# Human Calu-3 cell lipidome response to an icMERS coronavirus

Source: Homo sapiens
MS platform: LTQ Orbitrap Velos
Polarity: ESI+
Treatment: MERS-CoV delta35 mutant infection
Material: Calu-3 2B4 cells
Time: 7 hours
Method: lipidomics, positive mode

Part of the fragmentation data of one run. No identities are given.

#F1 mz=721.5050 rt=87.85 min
m/z 98.9959  4, 107.0957  5, 142.9025  4, 184.0733  100, 185.0767  10, 190.8443  5, 192.1091  5, 316.8968  5, 333.3965  5, 340.8723  4, 400.9936  7, 431.1097  5, 521.8090  5, 537.9849  4, 658.9383  5, 704.6467  5.

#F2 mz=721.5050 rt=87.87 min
m/z 183.9738  42, 397.3734  9, 415.2233  10, 475.4509  8, 477.4453  8, 537.3719  10, 575.6407  10, 580.5651  10, 591.5256  13, 636.4046  18, 637.1854  34, 639.2464  15, 640.3434  10, 647.5590  11, 659.5626  15, 661.3857  77, 662.6962  32, 663.5455  30, 675.5082  12, 678.5837  10, 679.6653  16, 684.8995  14, 685.6604  25, 686.6480  9, 702.9453  49, 703.7108  100, 704.6055  30, 712.4670  9.

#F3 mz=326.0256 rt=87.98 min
m/z 98.9840  14, 153.0700  2, 162.9978  3, 163.0343  4, 174.9920  3, 197.0782  2, 207.9753  2, 216.9889  3, 223.9948  23, 224.9791  54, 233.0367  5, 249.9744  11, 251.0476  2, 266.0056  14, 266.9870  100, 267.0115  17, 267.9931  7.

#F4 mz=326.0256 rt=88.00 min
m/z 95.0060  3, 122.9790  6, 133.0832  6, 136.9861  6, 174.9565  3, 177.0695  8, 183.0196  4, 197.0071  7, 221.1921  4, 245.0160  20, 249.1508  3, 250.9276  44, 253.2066  7, 255.1649  4, 264.1902  3, 265.2083  4, 266.2843  10, 266.9797  100, 268.2019  6, 269.0367  10, 283.2648  5, 284.1925  4, 285.1510  12, 291.2310  8, 299.2862  3, 308.2789  10, 309.1895  43, 310.2514  6.

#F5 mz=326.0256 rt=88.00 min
m/z 222.9935  3, 223.9784  5, 224.9790  19, 265.0048  3, 266.0060  45, 266.9895  100.

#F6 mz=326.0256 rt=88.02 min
m/z 164.8835  4, 181.0995  6, 193.1776  13, 223.2106  4, 233.1753  3, 237.2305  5, 241.1261  5, 243.9028  4, 248.2187  3, 251.2790  5, 252.2149  5, 263.1306  4, 265.1235  21, 266.0119  100, 267.1208  26, 268.1609  9, 269.1434  4, 279.2394  4, 280.2656  6, 281.2333  3, 284.1996  9, 289.3242  8, 290.2664  8, 291.2648  8, 298.1902  3, 307.2434  49, 308.2256  49, 309.2361  26.

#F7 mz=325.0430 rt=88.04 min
m/z 123.0522  5, 167.0627  4, 175.1285  5, 177.1753  4, 180.9826  7, 193.1139  9, 205.1801  4, 210.0366  3, 211.1613  4, 219.2472  3, 237.1875  10, 240.1006  4, 241.1961  4, 243.0790  14, 251.1330  9, 263.2562  7, 265.0182  95, 266.0951  16, 267.1772  21, 268.1301  4, 279.1996  8, 281.2387  5, 282.3038  8, 283.3143  7, 289.3209  16, 306.2549  31, 307.2243  100, 308.1675  10.

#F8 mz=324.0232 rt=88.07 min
m/z 222.9766  66, 239.0002  5, 264.0031  37, 264.9870  100.

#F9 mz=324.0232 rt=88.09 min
m/z 109.1226  7, 179.0722  12, 180.0751  11, 181.0708  6, 187.0547  7, 209.0572  6, 221.1015  8, 224.1457  10, 225.1163  7, 235.1588  18, 236.1331  8, 239.0382  27, 249.2043  7, 250.2094  8, 259.0820  6, 263.1597  20, 264.0025  62, 264.9998  44, 266.0464  21, 267.0762  7, 268.0592  5, 280.2170  12, 281.2715  10, 282.1482  11, 288.2661  12, 305.2304  72, 306.1842  100, 307.1646  30.

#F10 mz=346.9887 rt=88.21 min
m/z 95.0670  12, 104.9922  100, 123.0803  24, 142.1027  12, 151.0694  14, 161.0177  19, 189.0496  16, 286.9805  20, 319.2987  19.

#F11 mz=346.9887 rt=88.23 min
m/z 151.0565  9, 163.0256  11, 165.1960  11, 186.9780  22, 193.1197  9, 203.1270  8, 219.2058  12, 227.0609  9, 259.1934  17, 262.1963  9, 263.1420  9, 264.9984  13, 265.8568  7, 285.3425  13, 286.0828  7, 287.1851  51, 288.0708  9, 289.0454  19, 291.2289  7, 301.1216  11, 304.2467  22, 305.1675  17, 312.0910  7, 319.2762  22, 328.2373  22, 329.2789  100, 330.1686  21, 331.1427  7.

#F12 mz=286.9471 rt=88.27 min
m/z 104.9922  100, 177.0674  17, 205.0448  3.

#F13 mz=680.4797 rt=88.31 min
m/z 409.3203  5, 415.0280  6, 452.2753  5, 498.5715  5, 516.0311  5, 552.7108  5, 562.1600  5, 568.4767  6, 595.1049  20, 596.1755  11, 597.8636  11, 598.6202  14, 606.4885  6, 608.6737  7, 617.4471  6, 620.3651  28, 621.3616  20, 622.5536  19, 623.4393  9, 624.4641  33, 636.7062  9, 644.6259  9, 645.5312  6, 648.7350  6, 662.5310  100, 663.5396  26, 664.7067  6, 670.9578  5.

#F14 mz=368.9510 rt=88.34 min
m/z 95.0855  3, 104.9921  100, 106.0860  8, 109.1009  2, 123.0418  3, 147.1166  2, 181.0834  3, 183.0621  4, 197.0775  2, 205.0442  4, 209.0786  4, 237.1097  6, 281.1354  2, 283.9077  2, 286.9452  2, 287.1963  4, 295.1514  6, 307.2628  3, 311.1867  2, 326.9035  2, 327.0779  9.

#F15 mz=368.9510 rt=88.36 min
m/z 106.1341  2, 177.0665  3, 183.1067  3, 187.0366  5, 197.0893  4, 215.0734  2, 229.2833  2, 237.1408  7, 243.2742  3, 245.0522  3, 255.2080  3, 257.2080  3, 271.1686  2, 281.1430  4, 286.9614  100, 291.2958  3, 295.1732  6, 308.2342  6, 309.1741  23, 310.3305  3, 311.0693  13, 323.2074  2, 326.2714  2, 327.1380  6, 333.3134  3, 350.3398  14, 351.3094  31, 352.2770  3.

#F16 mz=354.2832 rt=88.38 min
m/z 102.9592  100, 164.0780  2, 175.0055  52, 222.2219  2, 294.1943  5, 296.1479  4, 318.2832  4, 336.2713  23, 337.2212  36.

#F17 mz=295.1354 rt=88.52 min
m/z 123.0801  24, 138.0006  63, 157.8095  14, 162.0009  20, 168.8926  15, 178.9729  34, 179.0265  100, 181.0836  20, 195.0016  13, 207.0992  55, 213.0112  33, 225.0417  16, 235.1287  29, 235.1481  22, 237.0217  17, 237.0579  30, 237.1096  31, 277.1394  45, 277.1678  15, 277.2132  70.

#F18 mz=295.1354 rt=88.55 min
m/z 111.1248  3, 123.1036  7, 125.0937  4, 137.1720  3, 139.0035  4, 151.1912  4, 163.1423  3, 167.0039  5, 169.2139  3, 179.1249  11, 181.1887  5, 207.2507  8, 217.2479  5, 221.1913  12, 223.1496  4, 234.2605  3, 235.1133  20, 236.0648  4, 237.1049  36, 238.2644  3, 249.2719  9, 252.1061  6, 253.1576  14, 259.2958  10, 267.2521  5, 276.2906  11, 277.2147  100, 278.3195  11.

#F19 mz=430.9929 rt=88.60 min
m/z 98.9839  100, 104.9921  42, 126.9211  2, 135.1164  3, 184.9864  3, 208.9531  25, 209.0783  3, 210.9501  11, 311.2944  90, 312.2973  15, 316.9239  5, 343.0131  7.

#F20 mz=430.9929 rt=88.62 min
m/z 104.9581  10, 208.9687  18, 210.9787  7, 237.0809  24, 245.1453  6, 268.8798  6, 311.3246  100, 312.3583  20, 318.9215  43, 320.8739  67, 327.2690  8, 341.0418  5, 341.9210  8, 343.0594  18, 345.3907  6, 346.1812  10, 349.0633  41, 370.3449  9, 371.2344  34, 373.1696  19, 387.2507  8, 388.1660  6, 389.2115  8, 395.3999  5, 403.3945  6, 412.3437  24, 413.3257  60, 414.3520  9.

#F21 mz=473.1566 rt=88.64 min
m/z 195.0410  6, 237.0293  100, 291.0955  3, 309.1748  3, 343.2257  2, 355.2999  2, 361.2204  3, 367.0506  4, 371.0467  3, 385.2783  4, 388.2961  4, 389.2448  3, 391.1902  7, 399.3241  4, 412.4703  5, 413.2505  15, 414.6991  7, 415.3540  6, 417.2282  91, 427.3950  3, 429.4000  3, 430.3083  3, 437.4197  4, 444.2782  4, 454.4067  8, 455.3453  33, 456.3187  8, 464.5140  4.

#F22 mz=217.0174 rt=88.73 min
m/z 111.1308  2, 114.0262  3, 115.0550  4, 129.1215  5, 147.1630  4, 155.1075  37, 156.2000  5, 157.0597  100, 157.9948  9, 161.1518  6, 171.1135  6, 173.1177  32, 174.1479  10, 175.0519  11, 175.9555  6, 180.1664  3, 189.2200  4, 198.2003  7, 199.1541  28, 200.2318  6, 203.1898  3.

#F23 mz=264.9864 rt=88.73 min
m/z 95.0852  2, 97.1008  3, 221.9926  6, 222.9767  100, 223.9782  18, 247.2419  9, 247.9721  2, 264.9868  76.

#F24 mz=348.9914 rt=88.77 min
m/z 149.0459  4, 151.1931  4, 186.9662  8, 195.0710  4, 229.1438  7, 233.1529  7, 235.2191  4, 237.1248  6, 246.8554  7, 261.1485  10, 266.9432  26, 273.1327  4, 275.1585  6, 285.1915  5, 287.3327  6, 289.0480  49, 290.9217  23, 305.2343  10, 306.1531  6, 307.2314  26, 313.1688  13, 319.2267  4, 320.3758  5, 321.3301  10, 330.3289  20, 331.2105  100, 332.3223  10, 340.3621  9.

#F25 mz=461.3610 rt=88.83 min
m/z 85.0603  28, 98.9877  27, 141.0234  64, 149.0688  10, 155.0188  39, 289.1486  80, 301.2698  8, 303.1490  49, 307.1503  44, 321.2719  35, 329.1646  16, 373.2779  10, 376.0568  9, 377.0341  9, 379.0905  12, 387.2355  18, 401.1164  40, 402.2918  7, 403.2325  25, 404.2038  8, 405.3842  6, 417.3235  12, 425.3789  10, 433.3397  7, 443.2845  100, 444.2486  27, 452.7361  26, 461.3589  89.

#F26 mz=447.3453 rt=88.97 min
m/z 85.0560  29, 99.0372  21, 141.0563  83, 148.9733  11, 287.8711  3, 289.1369  100, 307.1924  40, 387.3334  2, 429.4137  8, 430.6659  2, 431.2829  3.

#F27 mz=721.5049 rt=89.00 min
m/z 111.1315  5, 122.1600  4, 154.0602  4, 177.8311  5, 184.0733  100, 185.0770  8, 194.0048  4, 199.9856  4, 280.8920  5, 348.6901  4, 371.3618  4, 371.6968  4, 400.9976  10, 456.0763  4, 465.1440  4, 495.2458  6, 509.7473  4, 534.8094  5, 566.3951  5, 661.9600  4, 708.2435  5.

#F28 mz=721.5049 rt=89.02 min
m/z 184.0268  33, 185.0960  9, 451.4520  10, 469.4826  14, 485.3444  9, 537.1119  10, 537.9249  8, 581.7781  8, 591.5312  9, 594.6425  9, 597.7439  15, 618.7693  11, 636.0266  29, 637.0853  16, 639.3751  25, 640.2045  8, 645.5503  12, 647.5042  9, 660.7590  19, 661.5585  54, 662.4404  28, 663.5826  46, 677.4805  11, 679.6984  8, 685.8441  20, 702.6724  33, 703.6264  100, 704.6844  31.

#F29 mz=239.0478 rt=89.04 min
m/z 116.9679  77, 117.9712  35, 134.9786  5, 135.9819  2, 138.0004  40, 138.9845  3, 156.0108  3, 162.0005  13, 179.0269  27, 179.0780  2, 180.0113  3, 180.9949  21, 182.1539  13, 195.0360  43, 196.0395  100, 196.1697  4, 197.0408  37, 221.2022  2, 222.1853  3.

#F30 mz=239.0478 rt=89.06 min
m/z 124.1251  4, 133.0741  5, 138.0629  3, 164.1889  2, 165.1680  2, 177.1667  2, 178.1584  3, 179.0200  74, 180.1091  3, 181.2005  3, 182.1964  7, 193.1779  4, 195.0474  46, 196.0408  100, 197.0124  43, 220.1711  2, 221.2028  36, 222.2059  7.

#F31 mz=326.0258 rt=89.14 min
m/z 133.0476  6, 137.0694  7, 162.8846  3, 174.9100  10, 177.1213  4, 183.0294  7, 195.1646  4, 197.0717  12, 213.1943  3, 221.1223  3, 239.1266  3, 243.0378  4, 245.0335  22, 251.0394  42, 253.1178  12, 266.1525  8, 267.0320  100, 268.0115  4, 269.0762  10, 281.3422  3, 283.2081  4, 285.2173  9, 291.2612  7, 298.1551  3, 308.2045  14, 309.1974  41, 310.2980  4, 318.0785  4.

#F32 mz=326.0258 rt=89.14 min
m/z 222.9938  3, 223.9782  8, 224.9791  34, 265.0049  3, 266.0060  41, 266.9896  100.

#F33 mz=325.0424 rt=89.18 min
m/z 123.1631  4, 137.0757  6, 153.1039  5, 179.2125  4, 181.0856  8, 193.1623  8, 195.1534  4, 197.0928  4, 209.1434  4, 213.0163  4, 233.2122  5, 236.2111  4, 237.1641  9, 243.0156  14, 247.1979  6, 251.1914  6, 263.2726  5, 265.0153  100, 266.1218  22, 267.0447  26, 268.1740  6, 279.2991  12, 281.2917  4, 283.1128  12, 289.2897  21, 306.3047  33, 307.2070  95, 308.3183  13.

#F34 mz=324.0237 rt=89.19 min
m/z 222.9766  42, 238.9998  5, 264.0032  39, 264.9870  100.

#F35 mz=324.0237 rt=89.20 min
m/z 139.0676  7, 153.0734  5, 179.0522  15, 180.0976  7, 218.1041  6, 224.1824  7, 235.1927  8, 236.1425  12, 239.0654  17, 261.1985  10, 263.2202  22, 264.1194  64, 265.0599  53, 266.1752  14, 267.1423  23, 268.2018  8, 278.2821  6, 279.3430  9, 281.2122  8, 282.2343  9, 283.2027  8, 287.2126  5, 288.3518  7, 289.2564  5, 294.3239  8, 305.3080  83, 306.2703  100, 307.2506  48.

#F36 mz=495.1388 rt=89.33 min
m/z 259.0646  100, 327.0780  8, 383.1403  36, 439.2027  58.

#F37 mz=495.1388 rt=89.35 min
m/z 259.0094  100, 383.1478  6, 389.1471  2, 410.1009  2, 413.3552  8, 435.1894  13, 437.3427  6, 439.1985  84, 453.2350  2, 459.4355  4, 476.3575  6, 477.4307  24, 478.5565  2.

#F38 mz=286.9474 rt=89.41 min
m/z 104.9921  100, 160.9762  3, 177.0672  16, 204.8599  2, 205.0441  3.

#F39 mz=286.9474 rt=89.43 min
m/z 105.0069  100, 122.9627  2, 137.0657  2, 139.0900  4, 142.0929  2, 155.0051  5, 177.0444  11, 203.1367  3, 204.0859  3, 204.9767  13, 212.1828  2, 213.1365  6, 217.1726  3, 226.0997  3, 226.9950  14, 228.0826  3, 228.8848  16, 231.2016  4, 240.2372  2, 241.2726  5, 243.1651  6, 243.9543  4, 245.0879  9, 246.0803  3, 268.2756  14, 269.1136  29, 270.1851  7.

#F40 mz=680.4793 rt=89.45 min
m/z 448.4543  8, 497.3189  5, 516.4393  6, 534.5098  6, 538.0915  9, 563.5393  5, 568.5356  8, 574.2714  8, 585.5447  5, 594.1385  7, 595.3377  19, 596.2267  10, 598.4861  19, 599.4367  7, 603.4929  6, 604.4231  9, 606.5511  6, 619.7097  16, 620.4791  34, 621.2822  29, 622.4655  29, 623.3145  12, 624.3746  29, 636.4282  12, 637.2023  6, 662.4919  100, 663.4061  48, 664.4127  6.

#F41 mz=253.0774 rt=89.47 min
m/z 59.0786  4, 109.0893  2, 123.0766  4, 137.1106  4, 138.0430  6, 141.1689  3, 151.0168  4, 153.1619  3, 168.8963  12, 175.0716  3, 177.1896  5, 178.1131  7, 179.0652  5, 181.1264  2, 192.9633  66, 194.1285  3, 195.0833  13, 196.1336  25, 207.2268  5, 209.1935  2, 210.1247  3, 211.0110  100, 212.1471  2, 217.1352  15, 225.1801  5, 234.2389  4, 235.1590  78, 236.2304  18.

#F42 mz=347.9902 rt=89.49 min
m/z 123.0494  14, 164.1856  6, 165.1873  16, 173.0850  6, 181.8944  7, 187.0041  6, 203.2176  10, 221.2701  11, 236.2356  9, 246.2760  6, 247.1188  12, 248.2266  6, 250.1876  5, 263.0843  20, 266.0973  10, 288.2433  32, 289.1153  19, 290.2261  10, 292.2662  9, 303.3568  8, 304.2398  8, 305.1930  13, 306.1072  20, 312.2506  8, 316.3852  6, 320.3925  9, 330.3282  100, 331.2478  35.

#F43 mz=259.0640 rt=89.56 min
m/z 112.0832  4, 123.0928  3, 156.9877  65, 159.1745  4, 161.1926  3, 163.1235  9, 165.1584  3, 169.1922  4, 171.0426  4, 172.1494  4, 174.2179  3, 175.1798  7, 177.1394  14, 193.1754  4, 195.1088  4, 197.0959  4, 199.1637  23, 200.0339  7, 201.0419  5, 215.1047  25, 216.1396  15, 217.0033  100, 224.2354  6, 229.1548  5, 240.2614  12, 241.1583  85, 242.2112  32, 245.2383  3.

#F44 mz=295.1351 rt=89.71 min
m/z 123.0698  9, 137.0992  6, 149.1644  5, 153.0380  4, 155.0660  6, 167.1006  4, 177.1473  6, 179.1071  18, 181.0857  7, 183.1768  6, 193.1031  4, 207.1596  10, 211.1722  7, 217.1522  5, 221.1467  11, 223.0924  5, 232.9774  4, 235.1336  26, 236.0982  7, 237.1427  37, 239.1694  4, 251.1804  6, 253.1981  9, 259.2905  10, 267.3134  4, 276.3363  5, 277.2060  100, 278.2445  15.

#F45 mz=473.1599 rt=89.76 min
m/z 95.1004  3, 103.0543  4, 103.0753  10, 104.9919  10, 116.9680  15, 120.0550  3, 124.9199  3, 126.0712  3, 137.0578  4, 181.0844  6, 195.0360  100, 217.0179  4, 237.0829  26, 240.1757  3, 253.1418  4, 296.9441  7, 305.0929  15, 319.1052  7, 320.9686  5, 339.8346  4, 361.1567  64, 417.2189  82.

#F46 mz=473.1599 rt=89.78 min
m/z 194.9999  8, 209.0195  2, 237.0233  100, 237.9007  2, 287.0806  2, 288.0827  3, 288.9939  3, 311.0843  2, 313.1919  2, 319.3152  3, 385.2256  6, 388.1080  5, 389.0847  3, 391.0336  7, 399.2083  5, 411.3783  4, 413.2467  17, 414.2419  3, 415.2780  10, 417.2342  80, 429.2515  5, 431.2962  3, 432.1395  3, 437.3892  5, 454.3313  11, 455.3440  32, 456.2714  8, 464.8875  6.

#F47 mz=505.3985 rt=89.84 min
m/z 319.3224  3, 321.1701  3, 341.0968  6, 349.3363  3, 363.4216  4, 367.1418  4, 382.1022  4, 417.2852  8, 420.1725  9, 421.0126  6, 423.1602  20, 431.4344  3, 443.5328  6, 445.3165  50, 446.3632  11, 447.3109  12, 448.4197  7, 451.6587  4, 459.5448  3, 461.3662  6, 463.3961  6, 469.5103  6, 477.4768  8, 486.5247  7, 487.4585  100, 488.3720  32, 496.8075  23, 497.4818  9.

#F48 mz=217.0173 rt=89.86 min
m/z 111.1211  5, 114.0806  7, 115.0289  2, 129.0091  2, 154.9887  25, 157.1136  100, 157.9944  11, 159.0412  6, 161.1128  6, 172.9836  42, 174.0107  5, 175.1489  9, 176.0647  8, 189.1245  5, 198.1185  9, 199.0834  44, 200.0756  4.

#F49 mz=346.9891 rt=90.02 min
m/z 90.9461  13, 92.0284  14, 104.9922  100, 162.9718  15, 162.9970  13, 167.2123  13, 198.2101  15, 285.1788  18, 286.9802  33.

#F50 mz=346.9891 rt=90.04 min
m/z 123.0052  8, 132.9760  7, 137.1336  7, 161.0267  6, 186.9824  18, 207.0689  8, 209.0093  7, 219.1583  16, 231.1593  10, 235.0204  7, 259.2343  14, 262.1213  5, 264.9464  11, 268.1239  7, 273.2480  6, 283.1881  9, 287.0158  33, 289.0179  18, 291.1197  10, 300.2588  5, 301.3087  19, 303.1104  12, 305.1537  25, 319.2960  10, 328.1503  11, 329.2540  100, 330.2737  14, 343.2438  6.

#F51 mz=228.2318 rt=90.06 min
m/z 88.0920  3, 97.9632  6, 101.9602  4, 111.0620  4, 112.0491  3, 120.9304  3, 122.0482  4, 125.9651  9, 127.0397  5, 128.1090  67, 137.0192  5, 146.9287  4, 152.1094  3, 154.1139  5, 167.8891  73, 169.0699  18, 170.0007  45, 175.0536  8, 182.0731  7, 184.9667  5, 186.0182  38, 186.9676  17, 192.2158  10, 193.2252  15, 193.9894  6, 200.1823  3, 210.1541  100, 211.0893  56.
